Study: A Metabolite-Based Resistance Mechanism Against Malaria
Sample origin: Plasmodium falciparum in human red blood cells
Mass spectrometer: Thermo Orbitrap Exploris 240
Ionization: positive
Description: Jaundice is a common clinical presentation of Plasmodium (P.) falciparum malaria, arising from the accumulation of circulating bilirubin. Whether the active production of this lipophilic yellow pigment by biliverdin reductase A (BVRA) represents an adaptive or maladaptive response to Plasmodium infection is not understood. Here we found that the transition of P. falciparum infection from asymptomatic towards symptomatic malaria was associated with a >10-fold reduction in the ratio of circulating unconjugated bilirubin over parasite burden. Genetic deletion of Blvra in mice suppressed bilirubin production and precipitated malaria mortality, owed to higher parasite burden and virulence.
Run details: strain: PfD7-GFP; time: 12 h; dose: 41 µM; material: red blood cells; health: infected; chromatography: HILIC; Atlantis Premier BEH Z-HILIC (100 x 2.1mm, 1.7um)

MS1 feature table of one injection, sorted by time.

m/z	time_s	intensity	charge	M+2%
894.2318	940	7.0e4	-	-
837.9943	940	4.8e4	-	-
74.0599	941	1.3e5	-	-
894.4675	941	1.3e5	-	-
799.6331	941	1.2e5	-	-
723.2396	941	1.1e5	-	-
796.2619	941	1.1e5	-	-
799.8926	941	1.0e5	-	-
802.3120	941	9.9e4	-	-
758.1495	941	7.9e4	-	-
801.1555	941	7.5e4	-	-
796.3672	941	6.5e4	-	-
186.9863	941	6.2e4	-	-
239.1056	941	4.6e4	-	-
68.1290	942	2.0e5	-	-
846.6640	942	1.4e5	-	-
844.3861	942	1.3e5	-	-
487.2125	942	1.3e5	-	-
799.7904	942	1.1e5	-	-
896.5849	942	1.1e5	-	-
802.2607	942	8.6e4	-	-
721.3353	942	8.2e4	-	-
889.9379	942	6.7e4	-	-
893.0575	943	2.6e5	-	-
842.4450	943	1.1e5	-	-
896.7592	943	1.1e5	-	-
759.7524	943	9.2e4	-	-
845.4993	943	9.1e4	-	-
758.6000	943	8.3e4	-	-
889.8221	943	7.9e4	-	-
893.5886	944	1.4e5	-	-
657.1220	944	7.4e4	-	-
842.4985	944	7.3e4	-	-
892.4103	945	1.8e5	-	-
798.6319	945	1.8e5	-	-
721.3828	945	1.6e5	-	-
797.9994	945	1.5e5	-	-
847.1628	945	1.3e5	-	-
794.0507	945	1.1e5	-	-
756.3987	945	1.1e5	-	-
843.1115	945	9.3e4	-	-
796.1580	945	8.6e4	-	-
797.6842	945	7.5e4	-	-
796.8951	946	4.7e5	-	-
843.8341	946	4.0e5	-	-
857.0679	946	2.4e5	-	-
759.2012	946	2.1e5	-	-
146.1649	946	2.0e5	-	-
840.4425	946	1.6e5	-	-
896.2925	946	1.6e5	-	-
891.1769	946	1.5e5	1	-
846.7191	946	1.4e5	-	-
896.6442	946	1.4e5	-	-
892.6455	946	1.4e5	-	-
758.5003	946	1.2e5	-	-
838.9987	946	1.2e5	-	-
891.3526	946	1.1e5	1	-
840.2209	946	1.0e5	2	-
892.7601	946	8.1e4	-	-
779.8819	947	3.6e5	-	-
757.3513	947	3.5e5	-	-
757.4013	947	3.2e5	-	-
228.1954	947	2.9e5	-	-
842.8327	947	2.8e5	-	-
896.5239	947	2.8e5	-	-
799.0527	947	2.6e5	1	-
723.3359	947	2.3e5	-	-
893.5303	947	2.1e5	-	-
800.2080	947	1.7e5	-	-
779.9730	947	1.6e5	-	-
894.1128	947	1.5e5	-	-
892.5279	947	1.5e5	-	-
840.6657	947	1.4e5	-	-
794.2071	947	1.3e5	-	-
757.6515	947	1.1e5	-	-
759.1012	947	8.6e4	-	-
840.1593	947	7.0e4	-	-
779.7906	947	4.1e5	-	-
893.2356	947	3.7e5	-	-
714.7255	947	3.2e5	-	-
307.0828	947	3.2e5	-	-
841.6671	947	2.9e5	-	-
171.1489	947	2.7e5	-	-
670.0759	947	2.4e5	1	-
68.2406	947	2.2e5	-	-
842.8890	947	2.2e5	-	-
779.2442	947	2.0e5	-	-
857.9688	947	1.9e5	-	-
170.1173	947	1.9e5	-	-
850.1650	947	1.7e5	-	-
666.0694	947	1.6e5	-	-
889.8805	947	1.5e5	-	-
802.3668	947	1.5e5	-	-
842.9426	947	1.5e5	-	-
669.0779	947	1.4e5	-	-
308.0906	947	1.3e5	-	-
651.1047	947	1.3e5	-	-
896.4441	947	1.2e5	-	-
714.9759	947	1.2e5	-	-
798.7371	947	1.2e5	-	-
